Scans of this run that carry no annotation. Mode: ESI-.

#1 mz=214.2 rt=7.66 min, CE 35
155.4 (999)
156.4 (140)
214.5 (261)

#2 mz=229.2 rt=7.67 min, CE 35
112.2 (60)
122.2 (80)
140.3 (50)
142.4 (210)
144.4 (120)
152.3 (240)
160.3 (90)
164.4 (150)
166.7 (240)
180.4 (449)
182.5 (60)
182.9 (40)
184.7 (280)
188.4 (759)
208.4 (999)
211.2 (40)
229.1 (210)

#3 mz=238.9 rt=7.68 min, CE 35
130.3 (415)
134.3 (670)
136.7 (128)
154.3 (999)
168.2 (64)
170.1 (500)
178.5 (213)
190.5 (383)
192.5 (191)
194.5 (882)
195.5 (159)
196.3 (170)
196.9 (85)
198.4 (478)
218.3 (648)
220.4 (149)
222.6 (266)

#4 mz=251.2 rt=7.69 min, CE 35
116.4 (133)
144.3 (124)
146.3 (190)
150.2 (504)
159.1 (152)
162.4 (266)
163.0 (57)
164.4 (105)
166.3 (228)
178.6 (399)
182.3 (333)
190.5 (580)
202.3 (285)
206.5 (361)
210.1 (913)
214.4 (324)
222.3 (181)
230.3 (999)
231.0 (86)
235.2 (76)
251.5 (114)

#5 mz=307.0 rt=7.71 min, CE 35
118.2 (102)
132.0 (82)
136.5 (92)
152.2 (245)
154.4 (102)
160.2 (41)
170.4 (133)
178.5 (143)
182.3 (285)
194.4 (122)
198.4 (245)
202.5 (214)
214.5 (224)
216.7 (122)
222.2 (245)
238.4 (847)
242.3 (336)
246.5 (408)
258.3 (224)
260.3 (194)
262.4 (357)
266.3 (999)
286.3 (235)
287.0 (51)

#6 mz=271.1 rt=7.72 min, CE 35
146.4 (131)
154.3 (219)
156.4 (100)
164.1 (62)
166.5 (237)
168.3 (181)
170.4 (150)
173.8 (37)
182.0 (31)
182.4 (306)
186.3 (419)
188.8 (94)
190.2 (62)
198.4 (150)
202.2 (100)
204.4 (362)
206.3 (262)
210.4 (999)
223.2 (150)
224.5 (150)
226.3 (175)
230.4 (350)
232.3 (69)
242.2 (25)
250.3 (556)
251.1 (62)
252.1 (31)

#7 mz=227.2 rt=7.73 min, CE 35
110.2 (32)
119.8 (43)
134.4 (127)
136.2 (74)
138.2 (96)
142.3 (999)
158.3 (101)
160.2 (27)
162.4 (771)
163.2 (149)
164.5 (112)
166.5 (122)
178.5 (213)
180.1 (58)
182.1 (21)
182.5 (58)
186.3 (383)
198.1 (85)
198.7 (43)
206.3 (654)

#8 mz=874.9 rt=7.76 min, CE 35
310.5 (235)
314.3 (235)
316.4 (411)
320.6 (382)
338.5 (705)
346.4 (470)
386.3 (500)
390.6 (441)
408.5 (529)
422.4 (353)
458.4 (793)
477.7 (470)
478.8 (353)
482.7 (470)
494.4 (235)
506.5 (529)
523.5 (235)
584.8 (529)
654.6 (264)
686.7 (411)
692.8 (353)
694.9 (353)
730.6 (999)
774.9 (323)
814.7 (235)
836.9 (441)
854.8 (294)
874.8 (382)

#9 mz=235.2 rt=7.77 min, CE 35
102.2 (113)
110.1 (65)
126.2 (61)
130.4 (164)
131.1 (27)
136.4 (72)
142.4 (95)
146.4 (75)
148.2 (99)
150.5 (75)
152.4 (147)
166.3 (222)
167.2 (20)
170.4 (187)
170.9 (20)
174.2 (136)
186.2 (232)
190.5 (89)
194.3 (552)
195.1 (55)
196.1 (34)
206.5 (338)
214.4 (999)
216.2 (153)
235.4 (72)

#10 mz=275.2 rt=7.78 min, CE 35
120.5 (98)
130.2 (137)
142.4 (245)
150.3 (176)
158.5 (215)
160.1 (39)
162.4 (98)
166.4 (176)
170.1 (98)
186.4 (176)
190.5 (431)
190.8 (59)
194.6 (88)
206.0 (59)
210.6 (225)
212.4 (147)
226.8 (118)
230.3 (118)
231.9 (147)
234.5 (411)
235.3 (108)
246.1 (29)
246.5 (78)
254.3 (999)
254.8 (39)
275.2 (78)

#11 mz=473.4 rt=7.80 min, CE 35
300.3 (815)
308.2 (734)
328.5 (856)
328.8 (469)
354.2 (367)
388.3 (367)
388.8 (408)
392.2 (999)
412.4 (775)
432.5 (612)
452.4 (693)

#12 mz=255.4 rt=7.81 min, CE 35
104.2 (168)
255.5 (999)

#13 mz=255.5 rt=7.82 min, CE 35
113.1 (68)
151.1 (81)
255.6 (999)

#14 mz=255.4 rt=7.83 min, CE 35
119.9 (168)
170.5 (999)
170.9 (101)
236.8 (370)

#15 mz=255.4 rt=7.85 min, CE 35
166.8 (419)
236.9 (120)
255.5 (999)

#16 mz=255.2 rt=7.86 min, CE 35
150.9 (166)
152.0 (166)
166.2 (999)
170.3 (874)
210.4 (874)

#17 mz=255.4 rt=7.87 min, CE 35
154.2 (42)
192.2 (113)
255.6 (999)

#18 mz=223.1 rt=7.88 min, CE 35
116.3 (508)
118.1 (79)
120.2 (237)
136.3 (237)
138.3 (210)
140.4 (210)
152.3 (228)
154.2 (377)
156.4 (158)
158.4 (385)
166.9 (35)
174.3 (280)
176.6 (219)
178.3 (359)
182.4 (990)
183.1 (88)
194.3 (254)
202.4 (999)

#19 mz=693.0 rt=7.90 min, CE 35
304.4 (168)
316.3 (214)
346.7 (160)
358.6 (160)
360.6 (183)
376.6 (160)
396.4 (183)
400.2 (160)
408.5 (191)
428.3 (236)
432.2 (221)
442.4 (175)
448.5 (229)
458.3 (160)
468.5 (275)
482.5 (191)
484.2 (229)
508.4 (359)
526.3 (366)
528.5 (175)
544.5 (214)
548.7 (198)
552.4 (175)
572.6 (229)
632.5 (252)
652.6 (587)
672.5 (229)
692.9 (999)

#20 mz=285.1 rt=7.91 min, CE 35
104.3 (176)
128.4 (162)
130.4 (132)
136.3 (485)
160.2 (162)
168.4 (294)
176.4 (265)
178.1 (206)
180.4 (940)
180.8 (220)
182.8 (132)
196.3 (602)
200.4 (162)
202.3 (235)
204.7 (206)
216.3 (823)
217.1 (235)
219.1 (59)
224.2 (793)
226.4 (220)
236.5 (426)
240.2 (308)
244.2 (544)
264.4 (999)
266.9 (132)
285.3 (514)

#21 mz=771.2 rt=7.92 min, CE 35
324.9 (999)
344.6 (254)
356.3 (272)
362.6 (327)
364.4 (327)
366.4 (291)
389.2 (254)
406.3 (272)
422.6 (272)
426.6 (363)
446.6 (545)
458.2 (381)
462.6 (345)
482.4 (581)
488.3 (309)
492.6 (490)
504.5 (272)
506.4 (327)
524.6 (272)
546.5 (381)
559.7 (327)
564.5 (272)
586.6 (944)
622.6 (254)
626.5 (400)
670.6 (309)
750.8 (472)
752.9 (418)

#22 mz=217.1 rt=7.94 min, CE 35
104.3 (72)
112.4 (338)
132.3 (251)
134.2 (72)
136.1 (231)
138.3 (92)
150.3 (92)
152.2 (292)
153.2 (72)
155.1 (41)
156.4 (999)
166.1 (41)
168.9 (31)
170.3 (92)
170.9 (36)
172.4 (307)
176.4 (318)
188.6 (415)
196.4 (528)
198.4 (179)
201.2 (82)
217.2 (241)

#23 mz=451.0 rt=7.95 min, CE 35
260.4 (154)
266.3 (161)
286.4 (231)
288.2 (104)
298.5 (273)
304.5 (234)
306.5 (999)
310.5 (196)
318.6 (169)
322.6 (138)
324.4 (204)
326.5 (538)
330.5 (231)
342.6 (123)
344.4 (204)
346.5 (461)
350.5 (461)
362.5 (173)
364.3 (357)
366.2 (388)
370.3 (568)
386.6 (131)
390.4 (699)
402.4 (165)
404.7 (338)
410.4 (392)
430.4 (338)
432.4 (184)

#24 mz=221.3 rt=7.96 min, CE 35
104.3 (115)
116.0 (175)
128.5 (128)
130.4 (148)
132.1 (358)
136.3 (270)
140.4 (81)
152.4 (81)
154.2 (999)
156.4 (358)
157.1 (20)
160.3 (121)
174.4 (169)
176.5 (405)
180.3 (243)
192.4 (108)
200.3 (398)
202.5 (229)
221.1 (61)

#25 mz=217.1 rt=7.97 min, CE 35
108.4 (610)
120.2 (259)
128.5 (129)
130.4 (259)
132.2 (370)
147.9 (93)
148.5 (352)
152.2 (166)
152.6 (259)
156.3 (962)
168.5 (129)
170.5 (148)
174.3 (148)
176.2 (259)
188.3 (166)
188.8 (666)
189.5 (518)
196.4 (999)
199.1 (37)

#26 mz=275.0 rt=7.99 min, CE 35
112.2 (80)
120.5 (60)
140.2 (147)
140.6 (94)
142.2 (34)
146.1 (221)
150.2 (101)
158.5 (94)
162.4 (342)
170.4 (382)
172.2 (40)
178.2 (80)
184.3 (67)
190.3 (262)
198.4 (147)
206.3 (288)
214.4 (449)
226.4 (121)
228.3 (268)
232.5 (349)
234.4 (268)
246.2 (34)
254.3 (999)
256.3 (114)

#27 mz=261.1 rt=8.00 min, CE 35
132.3 (23)
146.2 (26)
154.3 (193)
156.3 (82)
172.7 (26)
176.3 (48)
192.3 (52)
196.3 (23)
200.3 (52)
213.5 (65)
214.5 (999)
215.7 (45)
216.7 (52)
220.3 (122)
240.4 (158)

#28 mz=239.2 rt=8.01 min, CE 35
124.4 (95)
130.6 (113)
134.2 (171)
142.5 (77)
154.3 (868)
155.1 (153)
158.2 (22)
166.3 (171)
170.4 (333)
174.4 (261)
178.4 (293)
190.2 (189)
194.5 (995)
196.3 (238)
196.9 (117)
198.4 (999)
210.3 (99)
218.3 (590)
220.2 (184)
222.5 (207)
239.2 (86)

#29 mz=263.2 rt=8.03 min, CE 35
138.3 (203)
150.1 (148)
154.4 (82)
156.2 (44)
156.7 (165)
158.3 (181)
162.1 (121)
172.3 (154)
174.3 (198)
176.2 (192)
179.0 (71)
182.4 (176)
183.0 (27)
186.3 (121)
190.5 (154)
194.2 (313)
198.4 (110)
202.3 (187)
216.0 (187)
218.4 (231)
222.2 (883)
224.5 (132)
234.4 (132)
242.4 (999)

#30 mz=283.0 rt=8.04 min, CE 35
138.2 (292)
156.3 (207)
160.2 (146)
166.3 (146)
168.4 (146)
170.5 (122)
174.4 (475)
176.5 (146)
190.2 (231)
192.1 (97)
194.6 (487)
196.9 (609)
198.4 (512)
202.4 (414)
214.3 (914)
216.3 (597)
216.9 (146)
218.5 (304)
220.1 (61)
222.0 (97)
222.4 (487)
238.4 (158)
242.3 (926)
262.4 (999)
264.3 (195)

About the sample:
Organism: Mus musculus
MS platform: ABI Sciex 5500 QTrap
Time: embryonic day 18.5
Genotype: Gpx4 knockout
Material: embryonic eye lens
Method: EMS with IDA, negative mode, C18
Sample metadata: chromatography: Reversed phase; Thermo Accucore C18 (100 x 4.6mm, 2um); sample source: Eye lens tissue
Title: Deficiency in glutathione peroxidase 4 (GPX4) results in abnormal lens development and newborn cataract
Accession: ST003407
